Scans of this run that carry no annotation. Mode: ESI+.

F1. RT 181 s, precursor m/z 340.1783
mz = [340.1785, 338.1712, 281.0830, 338.2512, 124.0816, 329.6845, 337.1576, 299.3113, 166.0920, 189.1032, 313.9903, 302.1021, 99.0445, 145.0132, 223.1367, 335.7180, 138.0304, 140.0807]
intensity = [100, 4, 2, 1, 1, 1, 1, 1, 1, 1, 1, 1, 1, 1, 1, 1, 1, 1]

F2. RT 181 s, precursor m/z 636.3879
mz = [133.0857, 89.0581, 636.3887, 177.1124, 221.1391, 397.2457, 265.1662, 131.0684, 134.0889, 87.0447, 175.0983, 309.1905, 178.1133, 548.3213, 415.2528, 442.2797, 354.2218, 266.1723]
intensity = [100, 83, 46, 37, 29, 14, 13, 12, 12, 11, 8, 7, 6, 4, 3, 3, 3, 3]

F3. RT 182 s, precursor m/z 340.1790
mz = [340.1796, 338.1699, 133.0847, 247.0250, 175.0632, 243.1310, 152.0396, 292.8855, 151.0144, 320.0597, 329.6927, 337.6739, 233.0732, 263.1261, 303.1398, 256.8940, 321.3208, 171.1401]
intensity = [100, 4, 2, 2, 2, 2, 2, 2, 1, 1, 1, 1, 1, 1, 1, 1, 1, 1]

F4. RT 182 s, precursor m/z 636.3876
mz = [89.0581, 133.0844, 636.3877, 177.1109, 221.1378, 353.2185, 87.0436, 265.1642, 441.2639, 175.0956, 266.1659, 397.2485, 309.1901, 591.3603, 263.1448, 503.3080, 131.0687, 592.3519]
intensity = [100, 86, 57, 39, 17, 17, 16, 16, 12, 12, 10, 10, 9, 6, 5, 5, 5, 5]

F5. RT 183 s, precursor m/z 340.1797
mz = [340.1805, 166.0902, 89.0566, 338.1732, 102.0656, 167.0194, 140.9162, 330.6882, 218.8891, 318.6939, 136.9138, 318.9055, 204.0518, 187.0254, 189.0432, 198.0441, 327.1097, 283.8831]
intensity = [100, 4, 3, 2, 2, 2, 2, 2, 2, 2, 2, 2, 2, 1, 1, 1, 1, 1]

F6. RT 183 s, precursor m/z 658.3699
mz = [658.3701, 381.1911, 654.4261, 402.3792, 442.7021, 656.2934, 582.9368]
intensity = [100, 2, 2, 2, 2, 2, 2]

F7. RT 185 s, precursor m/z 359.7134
mz = [89.0589, 166.0902, 133.0868, 144.0837, 188.1017, 351.2062, 210.1189, 315.1612, 277.0942, 177.1090, 232.1288, 254.1329, 233.0666, 352.2117, 196.0809, 307.1741, 90.0629, 174.0712]
intensity = [100, 70, 52, 51, 42, 41, 29, 25, 25, 22, 20, 19, 17, 13, 12, 12, 11, 10]

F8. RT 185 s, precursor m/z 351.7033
mz = [89.0585, 166.0891, 144.0791, 133.0856, 177.1103, 188.1034, 221.1343, 189.1064, 210.1164, 129.0544, 307.2296, 136.9338, 122.0626, 179.1195, 222.1347, 168.0189, 174.8850, 232.1328]
intensity = [100, 67, 67, 62, 37, 26, 25, 9, 9, 9, 7, 7, 6, 6, 6, 6, 6, 6]

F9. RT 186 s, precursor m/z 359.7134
mz = [133.0843, 89.0575, 188.1031, 166.0902, 177.1158, 351.1997, 210.1178, 134.0893, 233.0668, 337.1668, 144.0784, 349.1772, 207.0598, 91.0752, 189.0418, 199.1276, 175.0885, 276.1574]
intensity = [100, 97, 89, 85, 55, 52, 44, 36, 23, 22, 22, 19, 19, 18, 18, 17, 16, 15]

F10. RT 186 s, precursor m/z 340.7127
mz = [133.0854, 89.0583, 177.1116, 102.0654, 155.0996, 124.0796, 199.1254, 80.0529, 87.0424, 134.0890, 146.0924, 168.1085, 265.1650, 221.1429, 265.0800, 131.0679, 270.0143, 331.2280]
intensity = [100, 97, 50, 29, 28, 18, 18, 13, 13, 11, 9, 7, 7, 6, 5, 5, 4, 4]

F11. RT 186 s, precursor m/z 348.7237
mz = [89.0579, 133.0842, 177.1123, 166.0885, 340.2071, 221.1384, 102.0672, 155.0969, 199.1215, 80.0504, 144.0768, 124.0772, 164.1074, 134.0894, 165.9919, 291.0716, 117.0872, 131.0674]
intensity = [100, 69, 55, 30, 17, 16, 15, 15, 14, 12, 11, 10, 9, 9, 9, 9, 8, 8]

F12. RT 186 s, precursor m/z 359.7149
mz = [89.0584, 133.0851, 351.2018, 144.0775, 210.1158, 166.0931, 188.1015, 321.1224, 217.1023, 337.1635, 254.1429, 177.1124, 221.1482, 155.0962, 205.0664, 201.0680, 232.1113, 175.9848]
intensity = [100, 48, 40, 37, 31, 29, 19, 18, 16, 15, 14, 13, 12, 11, 11, 11, 10, 10]

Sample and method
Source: Homo sapiens
Instrument: maXis
Study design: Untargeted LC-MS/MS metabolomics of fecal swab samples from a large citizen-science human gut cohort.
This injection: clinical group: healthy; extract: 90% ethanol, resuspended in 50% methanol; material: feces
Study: AmericanGut3K dataset
